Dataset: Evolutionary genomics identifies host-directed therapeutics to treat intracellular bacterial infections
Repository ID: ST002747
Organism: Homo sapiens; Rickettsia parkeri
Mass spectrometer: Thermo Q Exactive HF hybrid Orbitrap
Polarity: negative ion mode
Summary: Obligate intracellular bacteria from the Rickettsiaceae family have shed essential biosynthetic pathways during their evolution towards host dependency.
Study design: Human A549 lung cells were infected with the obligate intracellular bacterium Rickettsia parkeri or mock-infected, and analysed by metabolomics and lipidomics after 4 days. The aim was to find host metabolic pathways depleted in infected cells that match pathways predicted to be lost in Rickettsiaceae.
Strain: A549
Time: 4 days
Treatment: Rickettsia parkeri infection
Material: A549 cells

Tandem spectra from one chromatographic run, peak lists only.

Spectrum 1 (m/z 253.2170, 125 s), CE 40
253.2169	100
63.3062	1

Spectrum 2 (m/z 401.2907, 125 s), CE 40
256.1697	100
60.5975	97
345.2917	93
59.3271	93
78.9463	84
61.6892	79
57.3693	78

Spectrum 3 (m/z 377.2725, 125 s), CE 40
301.7912	100
107.0600	50
345.1206	49
114.8753	47

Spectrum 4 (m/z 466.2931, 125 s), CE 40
269.2486	100
466.2970	54
301.7785	35
78.9581	23
325.6832	17
52.9171	15
50.9444	15
90.1205	14
84.9810	14
51.0269	14

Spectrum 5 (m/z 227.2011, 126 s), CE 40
227.2012	100
57.0333	2
51.9867	2
82.8814	2

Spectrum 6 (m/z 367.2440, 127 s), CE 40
301.8057	100
69.0131	81
59.0128	79
301.7735	78
101.8737	77
182.8038	77
245.1734	76
144.1194	75
138.0205	75
120.1277	75
182.9291	73

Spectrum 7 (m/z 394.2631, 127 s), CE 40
61.9869	100
301.7904	42
86.0259	22
109.9859	20
54.9242	18

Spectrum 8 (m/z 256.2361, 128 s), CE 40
256.2363	100
122.1576	5
219.2202	5
85.0064	5

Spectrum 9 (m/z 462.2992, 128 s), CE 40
462.2990	100
78.9578	89
140.0105	24
196.0371	24
265.2532	9
401.2468	4
121.9999	3
301.7991	3
296.1676	2
455.5478	2
82.0396	2
394.3501	2
157.0083	2
152.9942	2
166.0029	2
381.1480	2

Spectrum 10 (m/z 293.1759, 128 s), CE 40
221.1545	100
293.1776	79
236.1050	78
193.1587	75
220.1461	54
96.9587	36
249.1862	31
136.0884	28
192.1153	25
177.0910	14
165.1513	9
205.1228	9
68.9583	8
63.9400	7
86.9042	7
120.1621	7

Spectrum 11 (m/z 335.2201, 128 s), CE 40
253.2170	100
59.0128	24
301.7930	18
335.2191	16
57.8918	9
136.8569	9
116.0149	8

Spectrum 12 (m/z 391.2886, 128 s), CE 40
59.0125	100
301.7916	4
331.2693	3
190.1381	2
193.0323	2

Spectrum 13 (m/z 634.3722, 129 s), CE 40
301.7773	100
301.8104	74
307.2639	62
359.3881	48

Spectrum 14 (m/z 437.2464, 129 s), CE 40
301.7856	100
59.0125	68
234.4396	47
93.8340	47
78.2890	45
82.3681	45
64.9632	40
97.2074	39

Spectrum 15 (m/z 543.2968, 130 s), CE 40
59.0126	100
301.7987	25
503.7424	19
59.0339	18
279.2338	17
513.9928	16
481.8489	16
108.8462	16
212.0708	15

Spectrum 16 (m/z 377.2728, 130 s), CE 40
301.7992	100
50.0136	34
55.7157	29

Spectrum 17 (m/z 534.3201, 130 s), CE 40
115.0393	100
59.0128	60
301.7922	29
96.9786	25
436.2875	22
506.3104	20
318.0404	19
223.8491	18
72.8979	18
285.7263	18

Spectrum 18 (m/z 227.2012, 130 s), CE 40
227.2012	100
57.0333	3
147.6949	3
107.5089	3

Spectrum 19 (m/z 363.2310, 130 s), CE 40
301.7766	100
301.8118	77
147.9951	70
246.0494	63

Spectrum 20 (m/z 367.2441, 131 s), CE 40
301.7900	100
313.1172	72
345.2944	66
116.0000	62
316.7961	61
246.0686	61

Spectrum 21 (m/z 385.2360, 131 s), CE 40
303.2328	100
59.0126	36
301.7834	29
385.2357	17
224.7529	16
282.3353	15
344.6680	15
310.2355	15

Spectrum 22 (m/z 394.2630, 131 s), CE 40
61.9870	100
301.8001	46
198.2104	20
64.9818	19

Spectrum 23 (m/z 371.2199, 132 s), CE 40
303.2324	100
301.8056	65
371.2185	29
247.1620	26

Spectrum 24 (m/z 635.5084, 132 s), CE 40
303.2346	100
301.7805	52
507.5814	43
219.0267	40
167.0361	36
537.1841	35
407.6711	32
136.8895	30

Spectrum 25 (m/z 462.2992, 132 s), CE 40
78.9581	100
462.2944	69
301.7950	58
140.0105	46
196.0378	43
381.9074	36
329.9248	36
58.9817	31

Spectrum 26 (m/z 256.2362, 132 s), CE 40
256.2359	100
233.2493	6
72.8845	6
100.8745	5

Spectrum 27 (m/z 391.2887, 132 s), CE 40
59.0125	100
301.7875	3
111.8950	2
384.8828	2
104.0356	2

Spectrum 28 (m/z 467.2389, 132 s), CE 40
385.2354	100
59.0127	95
303.2324	82
434.0558	55
92.0260	53
116.9330	47
302.9824	47
162.8441	45

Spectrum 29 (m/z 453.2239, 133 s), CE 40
303.2343	100
301.7996	86
371.2211	77
143.9228	60
140.8446	48

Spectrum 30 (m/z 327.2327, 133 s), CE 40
327.2332	100
301.7773	82
301.8111	57
283.2428	46
59.0126	41

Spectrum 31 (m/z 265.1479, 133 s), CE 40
96.9589	100
265.1483	88
215.5316	6
77.1668	5
89.6274	5
155.6519	5
258.7351	5
140.2812	5

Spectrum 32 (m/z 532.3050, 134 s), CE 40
307.2647	100
301.7950	38
168.7973	32
420.0128	31
440.0999	30
310.3231	30
205.9251	30
495.4924	30
227.0210	28

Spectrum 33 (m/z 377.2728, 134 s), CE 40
301.8025	100
301.7692	77
182.1803	66
62.0305	65
326.8124	64
237.9102	63
145.0517	60

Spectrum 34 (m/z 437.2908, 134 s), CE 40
59.0125	100
359.2589	18
133.8667	15
52.9121	15

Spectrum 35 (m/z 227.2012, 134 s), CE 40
227.2012	100
57.0333	3
124.0009	3
50.0056	3

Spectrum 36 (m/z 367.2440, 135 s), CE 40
301.7887	100
202.9869	44
144.0830	41
95.9438	39
157.0011	37
97.1261	34

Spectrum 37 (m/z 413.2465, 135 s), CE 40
301.7939	100
59.0127	72
381.4612	67
102.0913	66

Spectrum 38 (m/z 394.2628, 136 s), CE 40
61.9871	100
301.7928	45
141.8858	29
330.1794	28
65.9027	25

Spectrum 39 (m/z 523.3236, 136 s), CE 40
61.9870	100
301.7885	29
246.2348	12
365.3571	12
106.0742	12
80.9249	11
80.9316	10

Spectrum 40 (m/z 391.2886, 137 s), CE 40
59.0126	100
301.7997	4
203.9011	2
331.2674	2
291.7292	2

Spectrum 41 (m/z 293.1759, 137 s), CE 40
221.1539	100
193.1590	74
293.1776	73
236.1054	70
220.1458	53
192.1153	34
96.9591	33
136.0886	33
249.1862	33
177.0933	14
91.0675	9

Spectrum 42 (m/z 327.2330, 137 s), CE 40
301.7871	100
327.2323	59
283.2442	56
103.4047	36

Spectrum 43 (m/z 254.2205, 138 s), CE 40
254.2206	100
168.1049	6
148.8662	6
180.8612	5

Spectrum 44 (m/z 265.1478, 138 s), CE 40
96.9589	100
265.1476	93
75.0038	5
56.0980	5
183.6081	4
88.5160	4
51.3038	4

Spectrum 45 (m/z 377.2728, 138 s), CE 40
301.8088	100
301.7768	82
199.1145	70
299.0800	62
140.0567	60

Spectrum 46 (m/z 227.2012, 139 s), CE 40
227.2014	100
186.9987	4
116.9958	4
143.8211	4
86.9006	4

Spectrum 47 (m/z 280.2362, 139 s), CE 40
280.2365	100
246.0446	8
238.9948	7
242.1197	6
249.1804	6

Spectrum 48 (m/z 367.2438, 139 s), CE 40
301.7778	100
301.8119	65
62.0671	52

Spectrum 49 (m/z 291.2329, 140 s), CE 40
291.2329	100
59.0126	13
63.0673	6
125.1592	5

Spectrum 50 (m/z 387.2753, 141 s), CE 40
59.0125	100
301.7806	23
250.4161	22
165.5359	21
106.6475	21
116.8133	20
218.2545	20
76.6884	18

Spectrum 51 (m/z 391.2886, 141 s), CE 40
59.0125	100
301.7772	3
327.0345	2
174.0530	1

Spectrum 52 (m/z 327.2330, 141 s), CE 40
327.2310	100
301.8073	75
301.7751	62
295.1807	61
273.8791	57
234.8822	53
75.9145	50

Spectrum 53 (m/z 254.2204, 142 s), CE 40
254.2208	100
188.0458	7
198.8492	7
127.0144	6

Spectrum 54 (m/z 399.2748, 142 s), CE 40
301.7834	100
197.1323	77
73.5286	71
113.5443	69
123.0721	64

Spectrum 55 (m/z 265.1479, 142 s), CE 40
96.9589	100
265.1480	94
61.0787	7
134.0030	5

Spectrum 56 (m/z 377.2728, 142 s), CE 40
301.8036	100
301.7680	68
98.0394	59
160.9352	55
83.0221	50
114.9827	43

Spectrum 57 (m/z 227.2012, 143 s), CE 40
227.2008	100
216.1211	5
175.0913	4
83.0244	4
54.9181	4

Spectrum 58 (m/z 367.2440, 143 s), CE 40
301.7780	100
229.0909	73
74.9460	71
56.8901	66

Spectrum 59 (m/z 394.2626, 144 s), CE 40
61.9871	100
301.7769	56
301.8128	41
109.9372	31
340.7918	29
266.7527	29
59.0125	29
65.0294	28
61.9753	26

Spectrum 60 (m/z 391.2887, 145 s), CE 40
59.0125	100
173.8273	2
218.0310	2
296.1101	2
110.0929	2
71.8882	2

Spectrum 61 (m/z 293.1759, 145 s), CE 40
221.1544	100
193.1594	81
293.1769	74
236.1048	65
220.1451	53
192.1146	37
136.0888	35
249.1866	27
96.9591	25

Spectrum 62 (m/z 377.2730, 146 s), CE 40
301.8054	100
297.8732	70
301.7690	67
68.6479	66
63.7599	62

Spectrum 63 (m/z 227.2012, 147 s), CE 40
227.2012	100
106.9712	5
72.9662	5
57.0335	4

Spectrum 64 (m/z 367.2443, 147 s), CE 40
301.7725	100
301.8102	89
202.9873	53
124.0718	52
357.2024	52

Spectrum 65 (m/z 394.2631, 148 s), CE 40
61.9870	100
301.7986	36
383.8026	19
339.8623	18
129.1707	17
59.0122	17
60.0642	15

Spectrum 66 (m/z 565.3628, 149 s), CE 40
283.2635	100
198.1544	69
345.1290	60
520.6943	52
80.0308	52
334.3232	51
346.3148	50
84.9131	48

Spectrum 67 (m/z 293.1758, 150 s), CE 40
221.1543	100
236.1054	66
193.1592	57
293.1772	57
220.1460	54
136.0883	28
249.1864	25
96.9591	22
192.1153	20
83.9373	6

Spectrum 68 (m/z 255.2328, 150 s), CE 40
255.2327	100
154.9461	2

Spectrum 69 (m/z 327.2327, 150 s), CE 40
301.7954	100
327.2355	34
319.2619	27

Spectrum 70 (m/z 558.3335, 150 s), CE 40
283.2632	100
508.3403	94
301.7990	73
89.0251	49
474.6878	48
331.9213	43

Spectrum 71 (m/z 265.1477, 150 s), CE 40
265.1478	100
96.9589	100
109.8972	6
172.9009	5
54.9712	5
92.8824	5

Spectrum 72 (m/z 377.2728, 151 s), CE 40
301.7834	100
121.3045	65
135.5130	63
66.7945	58
220.1323	56

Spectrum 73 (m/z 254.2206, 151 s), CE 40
254.2210	100
86.0236	9
162.9206	9
251.9948	8
66.9750	8
111.0409	8

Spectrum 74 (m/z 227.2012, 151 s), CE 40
227.2012	100
70.9658	5
